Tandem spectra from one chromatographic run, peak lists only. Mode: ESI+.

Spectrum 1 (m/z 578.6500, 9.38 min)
578.658 = 100
228.119 = 8
394.034 = 2
298.344 = 2
371.109 = 2
576.326 = 2
326.383 = 2
282.286 = 2
373.051 = 2
298.312 = 2
375.270 = 2
361.986 = 2
262.136 = 2
522.600 = 1
477.364 = 1
324.309 = 1
533.986 = 1
327.686 = 1
299.357 = 1
250.174 = 1
326.339 = 1
465.394 = 1

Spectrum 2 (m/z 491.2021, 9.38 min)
286.079 = 100
228.121 = 72
288.079 = 16
424.002 = 12
286.187 = 12
80.948 = 12
287.090 = 11
269.141 = 10
434.371 = 10
433.347 = 10
287.159 = 10
291.162 = 9
341.085 = 8
263.114 = 7
270.322 = 7
393.746 = 7
289.071 = 7
469.794 = 7
407.943 = 6
488.804 = 5
240.876 = 5
471.787 = 5

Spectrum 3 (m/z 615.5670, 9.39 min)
228.117 = 100
612.400 = 72
319.101 = 65
613.507 = 65
431.364 = 61
576.327 = 54
403.076 = 43
215.937 = 41
530.332 = 41
601.435 = 41
557.379 = 39
101.092 = 38
513.091 = 38
552.380 = 38
516.088 = 36
377.963 = 32
466.747 = 31
353.806 = 30
370.299 = 30
541.956 = 29
559.513 = 29
286.077 = 28

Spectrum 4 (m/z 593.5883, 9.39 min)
310.310 = 100
327.335 = 75
228.118 = 52
309.324 = 26
590.399 = 25
150.105 = 20
113.056 = 14
187.145 = 14
343.909 = 12
295.906 = 12
311.300 = 11
590.051 = 11
328.328 = 10
355.068 = 9
534.552 = 9
591.406 = 9
312.309 = 9
248.057 = 9
301.009 = 9
350.979 = 8
429.003 = 8
290.031 = 8

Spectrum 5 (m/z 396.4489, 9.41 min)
396.452 = 100
228.118 = 12
313.176 = 8
269.038 = 7
378.329 = 6
229.122 = 5
104.012 = 5
361.169 = 5
338.343 = 5
190.097 = 4
298.345 = 4
394.335 = 4
361.234 = 3
379.310 = 3
83.024 = 2

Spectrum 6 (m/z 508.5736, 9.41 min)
508.580 = 100
298.348 = 25
256.297 = 19
451.373 = 15
356.965 = 14
472.079 = 13
290.217 = 12
506.344 = 10
506.568 = 9
366.126 = 8
470.179 = 8
448.366 = 8
469.189 = 8
285.337 = 7
360.795 = 7
351.098 = 7
420.985 = 6
230.124 = 5
228.269 = 4
320.012 = 3

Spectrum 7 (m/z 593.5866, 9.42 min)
310.314 = 100
327.339 = 67
590.731 = 28
228.120 = 25
320.012 = 16
338.345 = 14
591.446 = 14
591.401 = 14
590.397 = 13
324.188 = 13
328.336 = 13
480.977 = 12
576.026 = 11
229.120 = 11
387.078 = 10
309.326 = 10
480.344 = 9
350.033 = 9
574.839 = 6
428.990 = 5
310.864 = 3
425.743 = 3

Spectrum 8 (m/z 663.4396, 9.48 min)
551.331 = 100
439.198 = 63
495.268 = 60
228.117 = 51
327.095 = 44
297.260 = 32
607.381 = 26
289.024 = 26
608.414 = 25
661.491 = 25
496.266 = 24
553.318 = 22
261.006 = 20
551.405 = 19
464.022 = 19
454.984 = 18
269.109 = 18
242.039 = 18
383.151 = 17
552.336 = 17
383.105 = 17
505.351 = 17

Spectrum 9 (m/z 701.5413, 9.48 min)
698.484 = 100
698.989 = 94
699.487 = 50
699.998 = 27
209.992 = 2
369.231 = 2
118.087 = 2
493.138 = 2
698.922 = 2
311.043 = 2

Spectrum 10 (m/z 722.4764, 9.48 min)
663.446 = 100
664.449 = 86
607.387 = 83
495.267 = 60
685.426 = 58
551.320 = 41
327.072 = 35
665.480 = 34
228.131 = 31
276.822 = 31
439.199 = 26
608.389 = 25
440.206 = 24
719.647 = 22
719.532 = 22
203.963 = 21
351.028 = 21
573.331 = 20
371.878 = 20
383.211 = 19
322.013 = 18
384.137 = 18

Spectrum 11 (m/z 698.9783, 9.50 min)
696.513 = 100
696.003 = 91
697.005 = 78
173.159 = 70
117.089 = 59
214.153 = 56
243.176 = 45
687.491 = 43
175.154 = 43
302.213 = 41
115.112 = 40
689.496 = 35
427.317 = 34
477.430 = 34
249.113 = 33
678.491 = 31
375.101 = 31
388.286 = 30
696.603 = 30
174.164 = 29
442.022 = 28
228.124 = 28

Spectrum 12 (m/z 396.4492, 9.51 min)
228.118 = 100
82.945 = 74
210.107 = 60
281.210 = 51
190.051 = 49
298.341 = 44
394.359 = 44
285.135 = 41
292.194 = 36
338.350 = 36
228.740 = 16

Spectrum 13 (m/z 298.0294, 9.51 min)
260.065 = 100
188.131 = 62
174.004 = 59
262.065 = 52
267.992 = 39
282.062 = 38
279.231 = 36
214.032 = 35
254.285 = 31
240.230 = 30
118.088 = 29
230.017 = 27
213.827 = 24
280.071 = 24
260.039 = 23
188.993 = 21
258.036 = 18
222.023 = 6

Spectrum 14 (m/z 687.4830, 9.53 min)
115.112 = 100
243.176 = 82
232.196 = 32
244.169 = 30
173.153 = 29
242.989 = 28
233.172 = 28
231.195 = 28
685.570 = 25
289.237 = 25
685.455 = 24
371.242 = 24
184.893 = 22
463.178 = 20
619.465 = 20
445.278 = 19
334.090 = 18
684.462 = 18
228.119 = 18
272.196 = 17
327.129 = 17
369.281 = 17

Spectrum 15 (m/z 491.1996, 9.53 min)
228.122 = 100
286.080 = 35
288.079 = 14
355.236 = 10
265.074 = 8
241.807 = 8
488.389 = 7
365.254 = 7
240.228 = 7
489.348 = 6
288.105 = 6
406.282 = 6
431.351 = 5
397.788 = 5
98.984 = 5
451.804 = 5
229.125 = 5
430.152 = 5
451.995 = 5
298.350 = 5
443.222 = 5
441.986 = 4

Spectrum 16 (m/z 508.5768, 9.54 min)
508.582 = 100
228.123 = 16
183.207 = 14
113.138 = 9
469.374 = 8
99.117 = 7
127.145 = 7
505.969 = 6
438.133 = 6
141.168 = 6
98.989 = 6
262.041 = 6
304.050 = 6
310.311 = 6
470.199 = 5
507.004 = 5
475.008 = 5
126.051 = 5
232.097 = 5
82.989 = 4
451.096 = 4
299.353 = 4

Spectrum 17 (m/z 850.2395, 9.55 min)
371.103 = 100
355.073 = 59
357.061 = 43
297.079 = 35
372.102 = 32
281.053 = 32
848.649 = 31
266.997 = 30
445.133 = 29
285.009 = 27
356.073 = 25
282.054 = 24
359.025 = 23
225.044 = 23
299.061 = 22
223.065 = 18
343.007 = 18
341.022 = 16
846.615 = 16
235.160 = 16
305.135 = 16
226.039 = 15

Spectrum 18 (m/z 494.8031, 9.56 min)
228.120 = 100
288.082 = 22
229.123 = 15
286.079 = 14
291.794 = 13
470.981 = 13
455.322 = 11
287.073 = 11
453.760 = 11
453.811 = 10
274.808 = 10
465.788 = 9
82.990 = 9
125.083 = 8
405.244 = 8
406.807 = 8
293.202 = 8
291.098 = 8
319.815 = 8
448.233 = 8
363.793 = 7
262.041 = 7

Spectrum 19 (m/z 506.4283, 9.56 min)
472.184 = 100
469.192 = 94
262.054 = 78
161.992 = 51
471.174 = 51
128.149 = 46
113.131 = 45
491.425 = 45
209.066 = 43
228.142 = 42
339.119 = 42
189.022 = 41
501.991 = 41
201.935 = 38
459.806 = 38
298.028 = 37
464.966 = 37
335.023 = 35
183.208 = 33
464.000 = 32
119.954 = 30
301.129 = 30

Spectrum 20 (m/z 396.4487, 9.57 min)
396.452 = 100
228.120 = 32
313.283 = 6
310.302 = 6
354.987 = 5
174.999 = 4
87.042 = 4
246.102 = 4
379.309 = 3
229.146 = 3
299.161 = 3
237.066 = 3
191.997 = 3

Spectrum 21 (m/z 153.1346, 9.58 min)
153.138 = 100
112.016 = 42
135.933 = 26
85.032 = 25
114.058 = 24
110.071 = 17

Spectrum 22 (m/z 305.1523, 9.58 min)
305.153 = 100
101.070 = 22
200.101 = 15
303.140 = 14
221.945 = 13
208.041 = 11
262.057 = 10
265.900 = 9
200.015 = 8
212.774 = 4

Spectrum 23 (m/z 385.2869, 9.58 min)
385.292 = 100
228.120 = 20
287.079 = 12
300.882 = 8
358.140 = 7
351.029 = 7
383.288 = 6
321.018 = 5
228.147 = 3
383.187 = 3

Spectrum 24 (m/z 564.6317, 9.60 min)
564.637 = 100
310.308 = 14
381.345 = 13
561.403 = 12
513.063 = 12
322.010 = 11
360.023 = 11
398.324 = 10
311.311 = 9
539.776 = 9
327.334 = 9
330.848 = 9
228.118 = 9
232.120 = 8
282.275 = 8
349.151 = 8
482.946 = 8
281.295 = 8
559.516 = 8
320.022 = 8
530.145 = 7
561.900 = 7

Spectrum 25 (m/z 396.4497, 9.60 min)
396.454 = 100
228.119 = 17
75.097 = 7
313.167 = 6
316.212 = 6
270.307 = 5
380.312 = 5
299.347 = 5
373.211 = 3
379.312 = 3
209.072 = 2
394.684 = 2

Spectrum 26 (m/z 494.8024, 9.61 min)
228.119 = 100
288.073 = 72
318.798 = 61
229.123 = 50
489.814 = 43
172.864 = 38
492.509 = 36
316.810 = 35
433.167 = 35
409.785 = 34
454.798 = 33
246.821 = 32
289.106 = 31
226.105 = 29
471.799 = 28
298.344 = 27
451.778 = 26
473.798 = 22
493.251 = 19
452.824 = 16
493.144 = 12
287.119 = 9

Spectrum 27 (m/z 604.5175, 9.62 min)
228.119 = 100
602.444 = 53
568.093 = 45
547.002 = 44
229.120 = 43
443.902 = 39
399.096 = 38
537.978 = 36
166.964 = 32
467.182 = 31
359.872 = 29
601.412 = 29
396.231 = 28
455.235 = 28
396.088 = 25
469.185 = 25
523.972 = 23
217.032 = 21
279.302 = 19
602.488 = 18
360.284 = 11
563.371 = 9

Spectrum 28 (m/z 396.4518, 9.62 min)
228.119 = 100
80.950 = 16
343.003 = 15
188.996 = 15
266.047 = 12
313.178 = 11
315.155 = 11
229.126 = 11
369.189 = 10
340.396 = 8
214.009 = 7
151.873 = 5

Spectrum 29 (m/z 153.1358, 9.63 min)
153.139 = 100
121.036 = 21

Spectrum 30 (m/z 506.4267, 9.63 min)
469.183 = 100
183.205 = 63
259.110 = 48
184.216 = 44
85.102 = 42
300.940 = 41
100.121 = 40
246.041 = 38
282.285 = 38
290.076 = 36
133.990 = 35
357.238 = 35
82.990 = 34
270.312 = 32
280.067 = 32
461.836 = 32
300.009 = 31
406.307 = 31
264.086 = 30
289.082 = 29
469.235 = 29
262.071 = 29

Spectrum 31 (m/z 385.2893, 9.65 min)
385.295 = 100
383.301 = 25
228.135 = 19
338.341 = 17
339.354 = 17
256.022 = 17
243.190 = 16
198.015 = 15
327.097 = 13
361.845 = 10
229.121 = 10
238.067 = 10
256.112 = 6

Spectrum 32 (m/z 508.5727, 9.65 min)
508.578 = 100
282.275 = 26
254.245 = 21
228.119 = 14
469.367 = 11
448.401 = 8
127.152 = 7
226.209 = 6
228.089 = 6
470.179 = 6
113.132 = 6
310.301 = 6
354.842 = 6
322.006 = 5
328.331 = 5
280.083 = 5
281.288 = 5
318.203 = 5
339.070 = 5
171.058 = 5
272.284 = 5
322.101 = 5

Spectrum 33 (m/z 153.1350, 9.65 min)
153.138 = 100
135.925 = 22

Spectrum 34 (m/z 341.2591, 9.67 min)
341.263 = 100
100.112 = 19
313.330 = 18
228.106 = 17
298.016 = 17
185.094 = 17
149.982 = 16
178.053 = 15
283.078 = 15
300.042 = 12
241.229 = 9
282.064 = 7
298.147 = 6
197.137 = 4
304.044 = 4
207.197 = 2

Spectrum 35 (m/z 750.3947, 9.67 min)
709.380 = 100
710.376 = 55
711.378 = 48
693.341 = 18
694.351 = 9
747.720 = 9
505.189 = 8
331.145 = 8
228.118 = 7
695.358 = 7
712.386 = 7
239.015 = 6
299.022 = 5
262.055 = 5
133.079 = 5
346.034 = 5
471.161 = 5
696.350 = 4
283.262 = 4
713.386 = 4
734.443 = 4
367.246 = 4

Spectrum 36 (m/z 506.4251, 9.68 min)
183.210 = 100
113.131 = 58
447.400 = 48
469.178 = 47
226.881 = 33
226.216 = 28
233.053 = 28
262.051 = 27
176.026 = 25
214.028 = 24
467.193 = 24
235.043 = 22
299.082 = 22
170.995 = 20
468.228 = 20
264.049 = 20
471.860 = 19
282.276 = 19
440.946 = 18
503.355 = 18
299.116 = 17
300.008 = 17

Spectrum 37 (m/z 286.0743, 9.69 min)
228.119 = 100
229.123 = 8
242.107 = 8
284.320 = 8
233.901 = 8
261.885 = 6
246.889 = 6
271.148 = 5
263.888 = 5
226.216 = 5
215.914 = 4
138.908 = 4
227.157 = 4
232.866 = 4
268.253 = 4
243.881 = 4

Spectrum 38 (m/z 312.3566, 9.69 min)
228.120 = 100
88.961 = 34
123.046 = 29
171.988 = 27
310.321 = 25
310.379 = 8
233.071 = 7
190.188 = 6
272.146 = 5

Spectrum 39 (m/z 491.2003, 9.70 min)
228.120 = 100
286.080 = 63
288.071 = 19
250.017 = 10
142.170 = 9
229.119 = 8
381.987 = 8
184.016 = 8
121.013 = 7
489.405 = 6
318.872 = 6
353.333 = 6
333.932 = 5
447.406 = 5
379.969 = 5
341.862 = 4
265.059 = 4
463.799 = 4
475.395 = 4
468.987 = 4
274.985 = 3
287.086 = 3

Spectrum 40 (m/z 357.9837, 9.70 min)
228.120 = 100
299.120 = 17
229.124 = 16
320.023 = 13
187.025 = 13
298.042 = 12
339.062 = 12
227.171 = 12
272.008 = 11
280.070 = 11
344.009 = 11
322.010 = 11
353.093 = 11
339.222 = 10
244.101 = 10
299.042 = 10
224.053 = 10
324.017 = 9
315.190 = 8
199.993 = 7
356.283 = 7
165.106 = 5

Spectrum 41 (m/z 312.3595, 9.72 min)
312.360 = 100
228.116 = 17
182.056 = 8
161.973 = 7
258.220 = 7
230.980 = 6
283.069 = 5
251.052 = 4
310.317 = 4
272.977 = 4

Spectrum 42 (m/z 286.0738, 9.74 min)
228.121 = 100
284.329 = 23
229.124 = 13
202.870 = 10
220.868 = 6
152.956 = 6
80.949 = 5
263.907 = 5
244.005 = 5
241.118 = 5
228.163 = 4
238.109 = 4
168.987 = 4
215.862 = 4
284.098 = 4
243.880 = 3
216.885 = 2
201.203 = 2

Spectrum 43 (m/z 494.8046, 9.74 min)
228.119 = 100
320.018 = 57
229.121 = 38
298.343 = 34
289.106 = 32
145.957 = 30
455.059 = 28
430.303 = 26
229.095 = 25
243.277 = 25
375.352 = 23
208.069 = 23
141.161 = 22
471.795 = 22
242.279 = 21
360.825 = 21
360.374 = 21
288.071 = 20
287.101 = 19
273.791 = 18
455.355 = 18
319.797 = 18

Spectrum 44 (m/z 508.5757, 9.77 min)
508.581 = 100
228.125 = 10
264.054 = 7
243.082 = 6
247.955 = 5
260.110 = 5
314.017 = 5
265.189 = 5
302.060 = 5
270.315 = 5
402.998 = 5
403.845 = 5
389.117 = 4
485.840 = 4
251.960 = 4
295.228 = 4
506.440 = 4
113.136 = 4
262.028 = 4
407.075 = 3
359.981 = 3
428.952 = 3

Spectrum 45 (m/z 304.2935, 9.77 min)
212.236 = 100
91.057 = 94
125.041 = 66
284.162 = 58
304.293 = 49
202.998 = 43
121.059 = 15

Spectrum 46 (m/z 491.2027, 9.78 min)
228.119 = 100
286.084 = 86
288.072 = 25
377.968 = 10
443.741 = 10
416.299 = 10
270.311 = 9
331.160 = 9
254.988 = 9
80.951 = 9
316.788 = 8
360.017 = 8
469.796 = 8
242.961 = 7
432.967 = 7
272.809 = 7
286.143 = 7
199.796 = 6
282.969 = 6
289.078 = 6
309.789 = 6
304.984 = 6

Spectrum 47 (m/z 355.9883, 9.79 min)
228.120 = 100
206.153 = 32
156.979 = 25
339.201 = 25
295.911 = 20
320.010 = 20
297.110 = 19
213.051 = 19
354.218 = 16
260.041 = 13
320.043 = 7
330.754 = 5

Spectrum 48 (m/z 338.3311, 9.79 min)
81.077 = 100
193.051 = 93
322.309 = 89
271.983 = 84
211.009 = 82
262.060 = 80
225.031 = 69
298.043 = 66
298.026 = 56
321.329 = 43
260.022 = 42
320.258 = 40
336.062 = 38
319.850 = 33

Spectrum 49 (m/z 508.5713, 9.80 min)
228.123 = 100
469.376 = 79
506.567 = 54
125.084 = 46
469.234 = 46
284.335 = 45
470.059 = 39
82.944 = 36
298.340 = 36
288.117 = 35
310.311 = 34
265.186 = 31
505.342 = 31
217.910 = 30
183.210 = 27
256.299 = 25
224.878 = 24
275.756 = 24
318.777 = 24
485.803 = 14
183.952 = 9
491.035 = 9

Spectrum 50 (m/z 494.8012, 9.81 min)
288.076 = 100
228.122 = 95
453.779 = 35
229.131 = 23
489.798 = 21
270.304 = 19
290.097 = 19
204.013 = 19
329.069 = 17
307.214 = 16
274.798 = 16
318.785 = 16
377.983 = 16
408.803 = 15
153.129 = 15
352.259 = 15
286.083 = 15
217.859 = 14
172.857 = 13
465.778 = 13
431.082 = 13
381.879 = 12

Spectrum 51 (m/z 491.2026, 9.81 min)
228.119 = 100
286.081 = 80
287.077 = 33
229.127 = 24
288.081 = 21
234.119 = 17
266.913 = 14
314.903 = 14
226.908 = 14
251.927 = 13
229.995 = 12
302.008 = 12
322.001 = 12
284.060 = 11
453.786 = 11
227.007 = 11
286.110 = 11
252.931 = 10
311.295 = 9
431.118 = 8
80.947 = 8
387.008 = 8

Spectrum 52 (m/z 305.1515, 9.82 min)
247.904 = 100
151.092 = 69
264.043 = 61
280.868 = 58
248.137 = 55
270.061 = 49
280.895 = 48
303.162 = 47
196.977 = 44
303.234 = 42
222.842 = 41
303.091 = 40
212.245 = 14

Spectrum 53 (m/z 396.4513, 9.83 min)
396.452 = 100
228.119 = 15
135.003 = 5
367.187 = 5
80.951 = 5
211.093 = 4
199.048 = 4
298.350 = 4
360.839 = 3
394.338 = 3
339.903 = 3
211.137 = 3
326.676 = 2
338.321 = 1
297.335 = 1

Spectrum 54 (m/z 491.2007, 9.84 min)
228.119 = 100
286.083 = 58
288.076 = 23
287.082 = 21
488.350 = 16
487.810 = 15
363.169 = 15
469.803 = 14
488.325 = 14
472.825 = 13
228.153 = 13
318.884 = 12
298.344 = 12
242.290 = 12
411.196 = 11
451.981 = 10
471.804 = 10
285.192 = 8
326.786 = 8
206.894 = 8
334.921 = 8
376.743 = 8

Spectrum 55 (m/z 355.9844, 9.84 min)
228.121 = 100
320.014 = 40
354.328 = 26
286.092 = 20
314.953 = 20
354.408 = 16
274.964 = 16
138.905 = 10

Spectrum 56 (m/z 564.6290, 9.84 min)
228.122 = 100
298.344 = 74
309.326 = 46
482.953 = 39
321.025 = 37
194.134 = 36
241.070 = 35
476.991 = 34
491.842 = 33
561.390 = 33
393.944 = 33
229.155 = 31
361.039 = 30
562.608 = 30
184.884 = 29
518.449 = 27
310.314 = 26
357.849 = 26
561.481 = 25
491.173 = 24
562.424 = 23
322.008 = 23

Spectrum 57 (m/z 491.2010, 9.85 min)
286.080 = 100
228.117 = 83
400.949 = 21
457.184 = 19
406.800 = 19
99.118 = 16
406.969 = 14
455.167 = 14
288.093 = 14
109.971 = 13
471.807 = 13
264.052 = 13
276.976 = 13
487.818 = 13
212.015 = 12
229.068 = 12
206.892 = 10
361.034 = 10
489.375 = 9
224.063 = 9
488.373 = 9
288.060 = 8

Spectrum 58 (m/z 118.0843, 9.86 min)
118.088 = 100
118.071 = 22
117.978 = 10

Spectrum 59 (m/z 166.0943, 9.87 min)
124.092 = 100
125.086 = 51
148.089 = 42
136.971 = 34
121.050 = 29
84.045 = 27
80.947 = 26
136.061 = 26

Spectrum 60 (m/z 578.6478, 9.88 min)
298.347 = 100
228.120 = 98
198.861 = 68
327.384 = 64
576.306 = 62
371.155 = 51
326.377 = 50
296.943 = 49
229.121 = 48
410.774 = 45
522.130 = 45
274.068 = 42
325.362 = 41
522.603 = 41
363.190 = 38
562.627 = 38
117.087 = 37
316.133 = 37
321.784 = 35
522.360 = 33
523.613 = 33
320.013 = 33

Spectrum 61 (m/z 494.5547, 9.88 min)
318.787 = 100
471.792 = 79
228.123 = 70
218.870 = 62
298.351 = 54
290.800 = 51
243.284 = 44
270.316 = 42
358.159 = 41
457.338 = 40
473.782 = 37
438.250 = 36
242.273 = 35
269.866 = 34
271.318 = 34
364.835 = 34
407.327 = 34
212.145 = 34
286.963 = 34
229.126 = 32
376.947 = 32
201.810 = 31

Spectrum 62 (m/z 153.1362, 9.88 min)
153.140 = 100
124.086 = 12
111.094 = 11
112.077 = 9
112.051 = 8

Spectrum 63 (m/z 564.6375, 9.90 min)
564.640 = 100
310.317 = 12
497.384 = 12
228.121 = 7
258.822 = 7
229.130 = 7
335.134 = 7
562.331 = 7
283.264 = 6
466.924 = 6
383.018 = 6
157.986 = 6
337.025 = 6
505.344 = 6
299.004 = 5
303.147 = 5
299.356 = 5
526.392 = 5
561.450 = 5
299.310 = 4
561.486 = 4
381.989 = 4

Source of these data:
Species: Homo sapiens
Mass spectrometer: maXis
Preparation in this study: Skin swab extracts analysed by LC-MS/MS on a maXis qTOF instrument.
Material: skin swab extract
Data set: skin swabs
Keywords: skin swabs, lesions
